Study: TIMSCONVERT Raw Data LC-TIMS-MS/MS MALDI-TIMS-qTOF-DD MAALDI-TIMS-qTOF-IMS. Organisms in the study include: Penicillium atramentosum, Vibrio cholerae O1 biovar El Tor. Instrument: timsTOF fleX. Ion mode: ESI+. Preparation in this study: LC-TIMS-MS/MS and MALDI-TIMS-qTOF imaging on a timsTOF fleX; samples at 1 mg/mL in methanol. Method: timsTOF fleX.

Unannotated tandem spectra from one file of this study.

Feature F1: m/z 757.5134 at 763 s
+++ (50-100%): 103.076; 115.114; 117.091; 173.156; 755.547; 757.512; 757.521 | ++ (10-50%): 173.154; 755.543; 755.552

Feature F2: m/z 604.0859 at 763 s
+++ (50-100%): 115.114; 173.158; 177.117; 272.697; 359.763; 363.258; 490.671; 596.758; 599.397; 604.080

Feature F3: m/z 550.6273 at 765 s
+++ (50-100%): 550.632 | ++ (10-50%): 550.628; 550.635 | + (0-10%): 550.602; 550.721

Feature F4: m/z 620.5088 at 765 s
+++ (50-100%): 227.201; 227.204; 620.511; 620.515 | ++ (10-50%): 199.171; 227.206; 228.205; 228.208; 620.503; 620.507

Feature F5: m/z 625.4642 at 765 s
+++ (50-100%): 625.469 | ++ (10-50%): 625.465; 625.473 | + (0-10%): 625.437; 625.496; 625.500

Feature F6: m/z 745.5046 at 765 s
+++ (50-100%): 115.113; 115.114; 269.722; 743.520; 743.524; 743.852; 745.503 | ++ (10-50%): 117.091; 743.865; 745.512

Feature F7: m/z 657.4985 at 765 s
+++ (50-100%): 99.082; 117.091; 147.103; 277.719; 298.741; 354.992; 416.312; 465.007; 608.929; 657.497

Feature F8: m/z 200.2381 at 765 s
+++ (50-100%): 200.241 | ++ (10-50%): 200.239 | + (0-10%): 116.144; 116.146; 117.149

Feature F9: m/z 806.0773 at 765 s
+++ (50-100%): 806.074 | ++ (10-50%): 113.136; 116.086; 545.279; 695.367; 804.097; 804.101; 806.065; 806.070; 806.079

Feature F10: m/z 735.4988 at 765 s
+++ (50-100%): 733.535; 735.501; 735.510 | ++ (10-50%): 115.114; 131.109; 243.179; 252.177; 727.219; 733.026; 733.527

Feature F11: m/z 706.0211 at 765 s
+++ (50-100%): 99.081; 99.084; 115.077; 117.093; 235.161; 235.164; 261.706; 270.213; 322.230; 704.179

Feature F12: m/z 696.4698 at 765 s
+++ (50-100%): 115.113; 115.114; 243.177; 424.932; 696.476 | ++ (10-50%): 133.089; 214.160; 330.242; 694.830; 696.472

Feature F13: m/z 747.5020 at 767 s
+++ (50-100%): 747.503; 747.507 | ++ (10-50%): 127.114; 166.099; 256.243; 422.324; 745.538; 747.494; 747.498; 747.511

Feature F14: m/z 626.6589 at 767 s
+++ (50-100%): 626.659; 626.663 | ++ (10-50%): 626.655; 626.667 | + (0-10%): 625.856

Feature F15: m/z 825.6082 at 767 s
+++ (50-100%): 115.114; 825.609 | ++ (10-50%): 99.082; 115.111; 117.091; 117.093; 133.089; 173.156; 825.605; 825.618

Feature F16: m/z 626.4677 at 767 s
+++ (50-100%): 117.093; 608.516; 624.548; 626.469 | ++ (10-50%): 179.104; 610.478; 624.473 | + (0-10%): 624.647

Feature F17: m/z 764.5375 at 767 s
+++ (50-100%): 762.548; 764.531; 764.535 | ++ (10-50%): 99.115; 400.280; 588.721; 695.455; 718.484; 762.055; 762.552

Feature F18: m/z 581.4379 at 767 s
+++ (50-100%): 581.439; 581.443 | + (0-10%): 579.532

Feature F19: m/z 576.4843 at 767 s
+++ (50-100%): 227.204 | ++ (10-50%): 228.208; 576.485 | + (0-10%): 143.108; 199.160; 559.459; 560.461

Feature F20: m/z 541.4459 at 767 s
+++ (50-100%): 539.435; 541.441; 541.452 | ++ (10-50%): 356.247; 371.350; 523.417 | + (0-10%): 465.065

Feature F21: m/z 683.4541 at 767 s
+++ (50-100%): 99.082; 101.098; 117.091; 117.093; 173.158; 270.223; 681.799; 681.803; 683.455; 683.459

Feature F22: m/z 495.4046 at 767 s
+++ (50-100%): 495.400; 495.404 | ++ (10-50%): 177.115; 213.128; 493.429; 495.407 | + (0-10%): 480.402

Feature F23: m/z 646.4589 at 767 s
+++ (50-100%): 117.093; 219.161; 314.244; 317.189; 359.317; 434.788; 636.464; 637.465; 644.956; 646.466

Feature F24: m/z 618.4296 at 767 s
+++ (50-100%): 618.434; 618.438 | ++ (10-50%): 101.061; 185.136; 299.299; 616.424; 616.455; 616.459; 618.422; 618.430

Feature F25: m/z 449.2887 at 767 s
+++ (50-100%): 449.290 | ++ (10-50%): 449.283; 449.286; 449.293 | + (0-10%): 111.079

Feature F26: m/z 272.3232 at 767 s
+++ (50-100%): 272.324; 272.326 | ++ (10-50%): 187.228; 187.230; 272.321 | + (0-10%): 101.117; 103.132; 185.214; 186.226; 186.228

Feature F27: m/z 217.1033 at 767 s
+++ (50-100%): 217.107 | ++ (10-50%): 217.105 | + (0-10%): 133.932

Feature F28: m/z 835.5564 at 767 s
+++ (50-100%): 833.620; 833.634; 835.551 | ++ (10-50%): 134.093; 230.249; 535.288; 631.490; 815.596; 833.542; 833.652

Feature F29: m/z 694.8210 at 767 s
+++ (50-100%): 117.093; 694.826 | ++ (10-50%): 117.091; 317.217; 488.338; 692.491; 692.965; 693.173; 694.821; 694.830

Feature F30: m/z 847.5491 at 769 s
+++ (50-100%): 847.553; 847.557 | ++ (10-50%): 115.133; 847.543; 847.548; 847.562 | + (0-10%): 123.042; 270.101; 845.608; 845.644

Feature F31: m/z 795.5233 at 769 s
+++ (50-100%): 621.401; 795.525 | ++ (10-50%): 151.076; 152.082; 436.282; 437.256; 565.342; 621.389; 622.402; 693.427

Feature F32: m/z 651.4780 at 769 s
+++ (50-100%): 649.467; 649.475 | ++ (10-50%): 651.474; 651.482 | + (0-10%): 117.091; 125.100; 130.161; 239.157; 338.204; 367.250

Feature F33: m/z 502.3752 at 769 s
+++ (50-100%): 103.134; 121.064; 499.358; 502.371; 502.378 | ++ (10-50%): 102.127; 314.025; 359.206; 485.347; 487.368

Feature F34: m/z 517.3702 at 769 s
+++ (50-100%): 517.376 | ++ (10-50%): 118.125 | + (0-10%): 153.056

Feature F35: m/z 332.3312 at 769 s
+++ (50-100%): 332.336 | + (0-10%): 117.071; 119.087; 120.092; 212.243; 240.268; 240.273; 241.276

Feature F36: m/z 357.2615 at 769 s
+++ (50-100%): 357.262; 357.265 | ++ (10-50%): 100.112; 357.259 | + (0-10%): 273.146

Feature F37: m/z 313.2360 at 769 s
+++ (50-100%): 313.236; 313.239 | ++ (10-50%): 313.233 | + (0-10%): 95.088; 117.072; 133.105; 173.073; 194.101; 253.219

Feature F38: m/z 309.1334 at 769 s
+++ (50-100%): 309.133; 309.136 | ++ (10-50%): 99.044 | + (0-10%): 118.962; 267.022

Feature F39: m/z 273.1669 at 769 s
+++ (50-100%): 213.017; 257.180 | ++ (10-50%): 116.064

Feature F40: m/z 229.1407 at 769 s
+++ (50-100%): 229.142; 229.144 | + (0-10%): 119.088

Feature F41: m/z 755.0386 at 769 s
+++ (50-100%): 755.043 | ++ (10-50%): 117.093; 175.135; 723.423; 732.483; 753.060; 753.065; 755.035; 755.039; 755.048

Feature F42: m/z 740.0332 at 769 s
+++ (50-100%): 738.062; 740.025; 740.034; 740.038; 740.042 | ++ (10-50%): 103.076; 133.089; 717.480; 737.491; 740.030

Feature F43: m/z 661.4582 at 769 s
+++ (50-100%): 117.093; 173.158; 340.877; 396.945; 441.306; 643.147; 655.999; 659.415; 659.448; 661.454

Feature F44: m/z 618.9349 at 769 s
+++ (50-100%): 618.933; 618.937; 618.941 | ++ (10-50%): 99.081; 115.113; 115.114; 117.093; 117.095; 616.957; 618.929

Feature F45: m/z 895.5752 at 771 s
+++ (50-100%): 152.076; 895.577 | ++ (10-50%): 138.071; 152.082; 166.099; 166.101; 280.177; 394.229; 421.256; 437.276

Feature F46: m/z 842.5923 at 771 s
+++ (50-100%): 117.093; 576.360; 751.496; 751.500; 751.509 | ++ (10-50%): 113.136; 140.043; 356.220; 650.434; 751.513

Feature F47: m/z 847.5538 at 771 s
+++ (50-100%): 847.557 | + (0-10%): 110.107; 309.194; 471.422; 559.522; 845.704

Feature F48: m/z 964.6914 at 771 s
+++ (50-100%): 115.114 | ++ (10-50%): 101.098; 117.089; 117.093; 117.095; 147.103; 176.153; 926.119; 935.172; 962.641

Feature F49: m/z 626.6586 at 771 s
+++ (50-100%): 626.659; 626.663 | ++ (10-50%): 626.667 | + (0-10%): 492.703

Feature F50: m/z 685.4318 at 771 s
+++ (50-100%): 685.431; 685.435 | ++ (10-50%): 138.136; 227.166; 320.230; 369.297; 641.517; 665.602; 685.423; 685.439

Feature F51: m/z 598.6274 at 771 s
+++ (50-100%): 598.624; 598.635 | ++ (10-50%): 268.304

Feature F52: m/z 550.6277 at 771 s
+++ (50-100%): 550.628; 550.632 | ++ (10-50%): 550.635 | + (0-10%): 550.873

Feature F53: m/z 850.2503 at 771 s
+++ (50-100%): 371.100; 371.103; 445.122; 850.255; 850.260 | ++ (10-50%): 371.106; 372.105; 373.103; 445.119; 445.126

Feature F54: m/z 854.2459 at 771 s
+++ (50-100%): 145.100; 801.187; 807.560; 813.210; 828.090; 829.091; 837.571; 843.582; 850.260; 851.108

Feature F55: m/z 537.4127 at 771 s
+++ (50-100%): 537.414; 537.418 | ++ (10-50%): 537.411 | + (0-10%): 99.118; 117.091; 117.093; 161.119; 195.131; 226.204; 449.755

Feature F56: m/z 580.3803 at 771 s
+++ (50-100%): 249.112; 366.158; 431.315; 548.361 | ++ (10-50%): 334.133; 432.320; 548.353; 549.357; 549.364; 580.380

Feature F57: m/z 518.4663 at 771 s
+++ (50-100%): 518.472 | ++ (10-50%): 272.196; 308.294; 459.300; 518.462

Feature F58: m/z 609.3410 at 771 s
+++ (50-100%): 609.343; 609.347 | ++ (10-50%): 609.335; 609.339 | + (0-10%): 105.070; 121.068; 187.198; 380.218; 412.214; 456.250

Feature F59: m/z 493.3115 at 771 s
+++ (50-100%): 493.317 | ++ (10-50%): 128.047; 493.306; 493.313 | + (0-10%): 95.050; 105.069; 142.070; 435.094

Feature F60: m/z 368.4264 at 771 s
+++ (50-100%): 368.429 | ++ (10-50%): 100.080

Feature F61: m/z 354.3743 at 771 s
+++ (50-100%): 354.373; 354.379 | ++ (10-50%): 167.186; 310.354

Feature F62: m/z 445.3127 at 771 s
+++ (50-100%): 445.316; 445.319 | ++ (10-50%): 445.309; 445.312 | + (0-10%): 228.136

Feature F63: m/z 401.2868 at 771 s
+++ (50-100%): 401.292 | ++ (10-50%): 199.075; 401.289 | + (0-10%): 98.983; 201.080; 299.162; 299.165; 299.168; 300.166; 399.253

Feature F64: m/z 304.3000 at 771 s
+++ (50-100%): 304.303 | ++ (10-50%): 304.301 | + (0-10%): 212.238; 212.240; 212.243; 213.238; 213.247; 247.054

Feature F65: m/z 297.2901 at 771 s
+++ (50-100%): 255.288; 297.293 | ++ (10-50%): 186.226; 254.289; 297.290

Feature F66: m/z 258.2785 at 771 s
+++ (50-100%): 258.281 | ++ (10-50%): 258.279 | + (0-10%): 240.275

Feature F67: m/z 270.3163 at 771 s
+++ (50-100%): 270.317; 270.319 | + (0-10%): 102.129; 186.224; 186.226

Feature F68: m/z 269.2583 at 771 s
+++ (50-100%): 186.222; 186.224 | ++ (10-50%): 100.110; 100.112; 100.114; 102.130; 114.131; 184.204; 184.209; 186.226

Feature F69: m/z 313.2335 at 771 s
+++ (50-100%): 313.239 | ++ (10-50%): 313.233; 313.236

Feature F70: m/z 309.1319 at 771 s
+++ (50-100%): 309.133 | ++ (10-50%): 163.115; 236.168 | + (0-10%): 157.088

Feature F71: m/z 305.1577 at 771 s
+++ (50-100%): 305.159 | ++ (10-50%): 305.161 | + (0-10%): 158.967; 246.007

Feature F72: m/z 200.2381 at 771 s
+++ (50-100%): 200.241 | ++ (10-50%): 200.239 | + (0-10%): 116.144; 116.146

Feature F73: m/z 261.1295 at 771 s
+++ (50-100%): 261.134; 261.136 | ++ (10-50%): 261.131; 261.139 | + (0-10%): 261.300

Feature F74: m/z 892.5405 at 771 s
+++ (50-100%): 105.072; 117.093; 131.084; 133.092 | ++ (10-50%): 133.089; 225.124; 485.291; 892.539; 892.544; 892.549

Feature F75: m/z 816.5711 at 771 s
+++ (50-100%): 115.113; 117.091; 117.095; 133.087; 133.091; 173.158; 331.734; 814.869; 816.566; 816.575

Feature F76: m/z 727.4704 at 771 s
+++ (50-100%): 115.113; 115.114; 117.093; 117.095; 133.089; 173.156 | ++ (10-50%): 103.076; 115.116; 133.085; 173.158

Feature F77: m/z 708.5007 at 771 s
+++ (50-100%): 99.082; 293.206; 293.209 | ++ (10-50%): 101.098; 327.765; 482.816; 489.820; 679.186; 694.176; 706.798

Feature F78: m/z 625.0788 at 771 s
+++ (50-100%): 623.100; 623.431; 625.085 | ++ (10-50%): 117.093; 145.124; 214.158; 267.172; 618.092; 622.966; 623.092

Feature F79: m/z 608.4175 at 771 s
+++ (50-100%): 608.419; 608.426 | ++ (10-50%): 115.114; 117.091; 185.139; 214.158; 243.182; 243.184; 606.401; 608.422

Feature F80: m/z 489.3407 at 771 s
+++ (50-100%): 489.334 | ++ (10-50%): 196.985; 428.219; 445.686

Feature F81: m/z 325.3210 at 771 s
+++ (50-100%): 123.118; 255.255; 325.318; 325.321 | ++ (10-50%): 111.056; 213.197; 284.299; 325.324

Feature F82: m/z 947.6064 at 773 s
+++ (50-100%): 947.594; 947.599; 947.609; 947.614 | ++ (10-50%): 99.081; 151.072; 175.097; 341.245; 945.567; 947.604

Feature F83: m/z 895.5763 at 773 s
+++ (50-100%): 151.074; 152.084 | ++ (10-50%): 152.086; 168.068; 170.094; 170.096; 266.155; 566.339; 721.452; 895.582

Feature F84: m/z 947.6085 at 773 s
+++ (50-100%): 947.609 | ++ (10-50%): 115.111; 115.114; 121.068; 125.939; 157.126; 185.119; 641.505; 937.247; 947.604

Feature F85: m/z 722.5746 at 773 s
+++ (50-100%): 145.086; 185.156; 298.195; 720.548; 722.573; 722.577; 722.581 | ++ (10-50%): 391.289; 488.363; 720.535

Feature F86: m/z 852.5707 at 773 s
+++ (50-100%): 115.114 | ++ (10-50%): 113.097; 115.113; 116.086; 133.091; 633.394; 850.583; 850.924; 850.928; 852.575

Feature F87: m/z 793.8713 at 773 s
+++ (50-100%): 793.877 | ++ (10-50%): 101.061; 115.113; 115.114; 117.091; 133.087; 133.089; 792.212; 793.863; 793.868

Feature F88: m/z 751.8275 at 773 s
+++ (50-100%): 103.078; 103.079; 115.111; 117.093; 133.089; 337.208; 428.837; 749.837; 749.842; 750.188

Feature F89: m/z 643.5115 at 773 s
+++ (50-100%): 643.520 | ++ (10-50%): 363.251; 641.545; 643.504 | + (0-10%): 342.981; 421.237; 641.501

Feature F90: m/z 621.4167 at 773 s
+++ (50-100%): 621.416 | ++ (10-50%): 135.087; 147.079; 177.115; 218.130; 249.115; 454.173; 485.256; 580.384; 619.440

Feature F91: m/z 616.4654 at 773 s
+++ (50-100%): 133.087; 217.112; 616.459 | ++ (10-50%): 415.252; 459.289; 599.436; 614.444; 614.479; 614.499; 616.471

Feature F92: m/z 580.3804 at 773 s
+++ (50-100%): 431.315; 548.361 | ++ (10-50%): 133.051; 133.054; 140.034; 249.110; 249.115; 366.152; 431.377; 462.360

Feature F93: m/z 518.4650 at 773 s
+++ (50-100%): 518.469 | ++ (10-50%): 211.185; 213.187; 411.345; 518.465; 518.472

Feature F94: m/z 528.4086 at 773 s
+++ (50-100%): 371.237; 511.380; 512.388; 528.411 | ++ (10-50%): 121.068; 371.228; 371.231; 372.233; 511.390; 511.397

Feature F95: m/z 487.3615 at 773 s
+++ (50-100%): 487.358; 487.368 | ++ (10-50%): 225.186; 359.212; 471.336; 472.342 | + (0-10%): 277.217; 383.284; 427.304; 469.372

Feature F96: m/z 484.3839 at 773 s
+++ (50-100%): 133.089; 177.115; 327.202; 467.361; 468.359; 484.386 | ++ (10-50%): 221.140; 273.242; 425.193; 468.370

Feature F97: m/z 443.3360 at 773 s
+++ (50-100%): 443.334; 443.337 | ++ (10-50%): 299.154; 299.168; 315.183; 315.189; 385.177; 427.314; 443.330; 443.340

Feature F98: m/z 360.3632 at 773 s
+++ (50-100%): 360.366 | ++ (10-50%): 119.088; 119.090; 360.360 | + (0-10%): 268.302

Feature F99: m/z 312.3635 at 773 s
+++ (50-100%): 312.361; 312.364; 312.367 | ++ (10-50%): 312.370

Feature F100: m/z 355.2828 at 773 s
+++ (50-100%): 355.287 | ++ (10-50%): 171.062; 199.191; 309.288; 319.287; 337.289; 355.281 | + (0-10%): 319.264; 319.306
